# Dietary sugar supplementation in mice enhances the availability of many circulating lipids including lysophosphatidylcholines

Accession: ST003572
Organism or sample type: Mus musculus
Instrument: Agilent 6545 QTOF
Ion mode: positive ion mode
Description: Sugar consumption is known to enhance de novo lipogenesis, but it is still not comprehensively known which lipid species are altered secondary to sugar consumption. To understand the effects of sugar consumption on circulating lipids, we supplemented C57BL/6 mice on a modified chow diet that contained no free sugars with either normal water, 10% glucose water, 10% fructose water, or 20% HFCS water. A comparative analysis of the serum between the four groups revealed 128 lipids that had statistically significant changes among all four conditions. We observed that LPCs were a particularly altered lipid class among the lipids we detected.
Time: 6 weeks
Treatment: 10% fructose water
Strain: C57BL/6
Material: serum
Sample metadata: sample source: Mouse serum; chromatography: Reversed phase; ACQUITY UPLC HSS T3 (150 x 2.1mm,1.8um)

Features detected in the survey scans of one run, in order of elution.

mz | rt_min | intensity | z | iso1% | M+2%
430.9 | 1.42 | 6.6e2 | - | - | -
225.2 | 1.42 | 6.0e2 | - | - | -
183.1 | 1.42 | 6.0e2 | - | - | -
555.3 | 1.42 | 5.8e2 | - | - | -
172.1 | 1.42 | 4.9e2 | - | - | -
551.3 | 1.42 | 4.9e2 | - | - | -
179.2 | 1.42 | 4.0e2 | - | - | -
566.9 | 1.42 | 3.8e2 | - | - | -
498.9 | 1.42 | 3.7e2 | - | - | -
227.0 | 1.43 | 1.8e3 | - | - | -
230.1 | 1.43 | 1.6e3 | - | - | -
379.2 | 1.43 | 1.6e3 | 1 | 25 | -
150.1 | 1.43 | 5.6e2 | - | - | -
190.1 | 1.43 | 8.9e2 | - | - | -
768.5 | 1.43 | 7.2e2 | - | - | -
585.3 | 1.43 | 6.0e2 | - | - | -
163.1 | 1.43 | 4.6e2 | - | - | -
220.1 | 1.43 | 4.6e2 | - | - | -
499.4 | 1.43 | 4.1e2 | - | - | -
177.1 | 1.44 | 2.4e3 | - | - | -
191.1 | 1.44 | 2.4e3 | - | - | -
335.2 | 1.44 | 1.7e3 | - | - | -
291.1 | 1.44 | 1.5e3 | - | - | -
385.3 | 1.44 | 1.4e3 | - | - | -
374.2 | 1.44 | 1.0e3 | - | - | -
170.1 | 1.44 | 9.4e2 | - | - | -
156.0 | 1.44 | 8.0e2 | - | - | -
221.1 | 1.44 | 6.3e2 | - | - | -
460.3 | 1.44 | 6.0e2 | - | - | -
271.0 | 1.44 | 5.8e2 | - | - | -
211.1 | 1.44 | 5.7e2 | - | - | -
407.2 | 1.44 | 5.1e2 | - | - | -
296.2 | 1.44 | 4.1e2 | - | - | -
407.2 | 1.44 | 4.1e2 | - | - | -
451.2 | 1.44 | 3.6e2 | - | - | -
634.9 | 1.44 | 3.5e2 | - | - | -
622.4 | 1.44 | 3.5e2 | - | - | -
173.1 | 1.45 | 2.3e3 | - | - | -
190.1 | 1.45 | 1.9e3 | - | - | -
453.2 | 1.45 | 1.9e3 | 1 | 27 | -
216.1 | 1.45 | 1.8e3 | - | - | -
181.0 | 1.45 | 8.0e2 | - | - | -
416.3 | 1.45 | 7.9e2 | - | - | -
260.2 | 1.45 | 6.3e2 | - | - | -
541.3 | 1.45 | 6.0e2 | - | - | -
240.1 | 1.45 | 5.2e2 | - | - | -
333.1 | 1.45 | 4.7e2 | - | - | -
518.3 | 1.45 | 4.0e2 | - | - | -
245.1 | 1.46 | 1.8e3 | 1 | 26 | -
155.1 | 1.46 | 1.7e3 | - | - | -
497.2 | 1.46 | 1.0e3 | - | - | -
490.3 | 1.46 | 9.7e2 | - | - | -
156.1 | 1.46 | 9.0e2 | - | - | -
534.3 | 1.46 | 8.1e2 | - | - | -
319.2 | 1.46 | 7.9e2 | - | - | -
275.1 | 1.46 | 6.3e2 | - | - | -
363.2 | 1.46 | 6.2e2 | - | - | -
287.1 | 1.46 | 5.6e2 | - | - | -
230.2 | 1.46 | 5.4e2 | - | - | -
578.4 | 1.46 | 5.3e2 | - | - | -
320.2 | 1.46 | 5.2e2 | - | - | -
474.3 | 1.46 | 5.1e2 | - | - | -
252.1 | 1.46 | 4.4e2 | - | - | -
210.1 | 1.46 | 4.0e2 | - | - | -
191.1 | 1.47 | 2.0e3 | - | - | -
277.1 | 1.47 | 2.0e3 | - | - | -
358.2 | 1.47 | 1.7e3 | 1 | 28 | -
446.3 | 1.47 | 1.6e3 | - | - | -
289.1 | 1.47 | 9.3e2 | - | - | -
347.2 | 1.47 | 8.5e2 | - | - | -
267.1 | 1.47 | 7.6e2 | - | - | -
386.2 | 1.47 | 7.1e2 | - | - | -
172.1 | 1.47 | 6.5e2 | - | - | -
186.2 | 1.47 | 4.4e2 | - | - | -
402.3 | 1.48 | 1.4e3 | 1 | 27 | -
341.2 | 1.48 | 7.5e2 | - | - | -
220.1 | 1.48 | 6.2e2 | - | - | -
246.1 | 1.48 | 5.6e2 | - | - | -
297.2 | 1.49 | 9.8e2 | - | - | -
177.1 | 1.49 | 8.9e2 | - | - | -
264.9 | 1.49 | 7.3e2 | - | - | -
342.2 | 1.49 | 5.9e2 | - | - | -
242.9 | 1.50 | 9.4e2 | - | - | -
184.2 | 1.50 | 6.4e2 | - | - | -
250.2 | 1.50 | 5.7e2 | - | - | -
286.9 | 1.50 | 5.6e2 | - | - | -
231.1 | 1.50 | 5.1e2 | - | - | -
164.1 | 1.50 | 5.0e2 | - | - | -
253.2 | 1.51 | 6.6e2 | - | - | -
289.2 | 1.51 | 5.8e2 | - | - | -
467.3 | 1.51 | 5.1e2 | - | - | -
314.2 | 1.52 | 9.4e2 | - | - | -
391.8 | 1.52 | 8.0e2 | - | - | -
462.8 | 1.52 | 7.3e2 | - | - | -
416.3 | 1.52 | 4.9e2 | - | - | -
181.1 | 1.52 | 1.2e3 | - | - | -
162.1 | 1.52 | 8.9e2 | - | - | -
312.2 | 1.52 | 7.5e2 | - | - | -
203.1 | 1.52 | 7.1e2 | - | - | -
330.2 | 1.52 | 7.1e2 | - | - | -
434.8 | 1.52 | 6.6e2 | - | - | -
189.1 | 1.52 | 5.5e2 | - | - | -
384.2 | 1.52 | 4.8e2 | - | - | -
202.2 | 1.52 | 4.5e2 | - | - | -
660.8 | 1.52 | 4.2e2 | - | - | -
199.1 | 1.52 | 3.5e2 | - | - | -
236.2 | 1.53 | 1.4e3 | - | - | -
300.7 | 1.53 | 1.1e3 | - | - | -
1051.7 | 1.53 | 1.0e3 | 1 | 66 | -
289.2 | 1.53 | 6.4e2 | - | - | -
341.2 | 1.53 | 4.7e2 | - | - | -
328.2 | 1.53 | 4.6e2 | - | - | -
428.2 | 1.53 | 4.1e2 | - | - | -
435.3 | 1.53 | 4.0e2 | - | - | -
518.3 | 1.53 | 3.6e2 | - | - | -
513.4 | 1.54 | 2.1e3 | 1 | 29 | -
153.1 | 1.54 | 1.6e3 | - | - | -
400.3 | 1.54 | 8.3e2 | - | - | -
233.2 | 1.54 | 7.8e2 | - | - | -
444.3 | 1.54 | 7.1e2 | - | - | -
428.3 | 1.54 | 6.6e2 | - | - | -
245.1 | 1.54 | 6.0e2 | - | - | -
372.3 | 1.54 | 5.7e2 | - | - | -
516.3 | 1.54 | 4.9e2 | - | - | -
560.4 | 1.54 | 4.8e2 | - | - | -
191.1 | 1.54 | 4.3e2 | - | - | -
208.2 | 1.54 | 4.3e2 | - | - | -
461.3 | 1.54 | 4.3e2 | - | - | -
188.2 | 1.54 | 4.2e2 | - | - | -
456.8 | 1.54 | 4.1e2 | - | - | -
303.2 | 1.54 | 3.9e2 | - | - | -
241.2 | 1.54 | 3.5e2 | - | - | -
156.1 | 1.55 | 2.2e3 | - | - | -
351.2 | 1.55 | 2.0e3 | - | - | -
440.9 | 1.55 | 8.4e2 | - | - | -
356.2 | 1.55 | 8.0e2 | - | - | -
167.1 | 1.55 | 8.0e2 | - | - | -
430.3 | 1.55 | 6.3e2 | - | - | -
504.3 | 1.55 | 6.0e2 | - | - | -
351.9 | 1.55 | 5.9e2 | - | - | -
334.7 | 1.55 | 5.7e2 | - | - | -
567.4 | 1.55 | 5.6e2 | 1 | 48 | -
253.2 | 1.55 | 4.9e2 | - | - | -
439.3 | 1.55 | 4.7e2 | - | - | -
386.3 | 1.55 | 4.4e2 | - | - | -
267.2 | 1.55 | 4.2e2 | - | - | -
223.1 | 1.55 | 3.9e2 | - | - | -
351.6 | 1.56 | 1.3e3 | - | - | -
472.3 | 1.56 | 5.9e2 | - | - | -
488.3 | 1.56 | 5.8e2 | - | - | -
384.3 | 1.56 | 5.1e2 | - | - | -
638.8 | 1.56 | 4.8e2 | - | - | -
474.3 | 1.56 | 4.6e2 | - | - | -
458.3 | 1.56 | 4.6e2 | - | - | -
576.9 | 1.56 | 4.1e2 | - | - | -
533.4 | 1.56 | 4.1e2 | - | - | -
585.4 | 1.56 | 3.8e2 | - | - | -
370.3 | 1.57 | 4.1e2 | - | - | -
505.3 | 1.57 | 3.7e2 | - | - | -
483.3 | 1.57 | 3.6e2 | - | - | -
215.1 | 1.57 | 1.1e3 | - | - | -
264.2 | 1.57 | 1.0e3 | - | - | -
414.3 | 1.57 | 4.0e2 | - | - | -
814.8 | 1.57 | 3.5e2 | - | - | -
576.4 | 1.58 | 7.1e2 | - | - | -
197.1 | 1.58 | 6.3e2 | - | - | -
728.4 | 1.58 | 4.7e2 | - | - | -
772.5 | 1.58 | 4.0e2 | - | - | -
166.1 | 1.59 | 2.0e3 | - | - | -
250.2 | 1.59 | 7.8e2 | - | - | -
175.1 | 1.59 | 6.2e2 | - | - | -
204.1 | 1.59 | 6.2e2 | - | - | -
159.1 | 1.59 | 5.7e2 | - | - | -
257.2 | 1.59 | 5.5e2 | - | - | -
287.1 | 1.59 | 5.3e2 | - | - | -
212.1 | 1.59 | 4.6e2 | - | - | -
179.1 | 1.59 | 4.6e2 | - | - | -
444.3 | 1.59 | 4.4e2 | - | - | -
243.2 | 1.59 | 4.0e2 | - | - | -
196.2 | 1.59 | 3.9e2 | - | - | -
265.2 | 1.59 | 3.6e2 | - | - | -
278.2 | 1.60 | 2.2e3 | 1 | 25 | 13
206.2 | 1.60 | 9.2e2 | - | - | -
596.4 | 1.60 | 5.9e2 | - | - | -
238.1 | 1.60 | 5.8e2 | - | - | -
225.2 | 1.60 | 4.5e2 | - | - | -
170.1 | 1.60 | 3.8e2 | - | - | -
207.1 | 1.60 | 3.6e2 | - | - | -
198.2 | 1.60 | 3.5e2 | - | - | -
167.2 | 1.61 | 9.2e2 | - | - | -
309.2 | 1.61 | 8.9e2 | - | - | -
237.1 | 1.61 | 8.2e2 | - | - | -
197.1 | 1.61 | 7.9e2 | - | - | -
184.2 | 1.61 | 7.7e2 | - | - | -
792.8 | 1.61 | 6.5e2 | - | - | -
684.4 | 1.61 | 6.4e2 | - | - | -
160.1 | 1.61 | 4.8e2 | - | - | -
206.1 | 1.61 | 4.8e2 | - | - | -
552.3 | 1.61 | 4.5e2 | - | - | -
374.3 | 1.61 | 4.1e2 | - | - | -
